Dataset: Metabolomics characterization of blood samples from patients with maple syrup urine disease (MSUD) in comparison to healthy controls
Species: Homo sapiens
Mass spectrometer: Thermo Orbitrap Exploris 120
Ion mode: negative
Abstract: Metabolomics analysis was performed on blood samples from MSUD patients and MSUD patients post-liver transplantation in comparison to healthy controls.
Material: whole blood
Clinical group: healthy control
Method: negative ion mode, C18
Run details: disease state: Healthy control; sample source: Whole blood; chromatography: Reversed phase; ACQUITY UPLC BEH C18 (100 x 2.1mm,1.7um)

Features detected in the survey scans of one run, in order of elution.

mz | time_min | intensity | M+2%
205.0140 | 2.11 | 1.1e5 | -
474.1129 | 2.11 | 6.1e4 | -
119.0237 | 2.11 | 4.5e4 | -
365.2697 | 2.12 | 7.9e5 | -
339.1847 | 2.12 | 1.1e5 | -
490.3621 | 2.12 | 6.7e4 | -
250.1449 | 2.12 | 2.8e5 | -
328.1986 | 2.12 | 6.5e4 | -
277.1844 | 2.13 | 2.9e5 | -
308.2234 | 2.13 | 1.2e5 | -
329.1951 | 2.13 | 1.2e5 | -
351.2540 | 2.13 | 8.2e4 | -
461.1593 | 2.13 | 5.0e4 | -
68.9957 | 2.13 | 4.5e4 | -
411.0940 | 2.13 | 5.6e5 | -
379.1561 | 2.13 | 2.7e5 | -
323.1687 | 2.13 | 2.3e5 | -
691.1777 | 2.13 | 2.0e5 | -
119.0329 | 2.13 | 1.9e5 | -
487.1307 | 2.13 | 1.2e5 | -
465.1021 | 2.13 | 9.0e4 | -
397.1498 | 2.13 | 8.9e4 | -
613.0326 | 2.13 | 8.6e4 | -
553.2664 | 2.13 | 7.5e4 | -
221.1547 | 2.14 | 3.8e5 | -
393.1718 | 2.14 | 3.8e5 | -
501.1734 | 2.14 | 2.2e5 | -
622.2221 | 2.14 | 2.1e5 | -
461.3274 | 2.14 | 1.6e5 | -
681.3979 | 2.14 | 1.2e5 | -
204.0176 | 2.14 | 9.9e4 | -
77.7925 | 2.14 | 8.9e4 | -
643.4435 | 2.14 | 8.2e4 | -
383.2109 | 2.14 | 6.7e4 | -
482.3570 | 2.14 | 6.2e4 | -
371.2186 | 2.14 | 5.4e4 | -
850.5598 | 2.14 | 4.8e4 | -
279.1636 | 2.14 | 6.1e5 | -
645.3269 | 2.14 | 8.8e4 | -
623.3447 | 2.14 | 8.2e4 | -
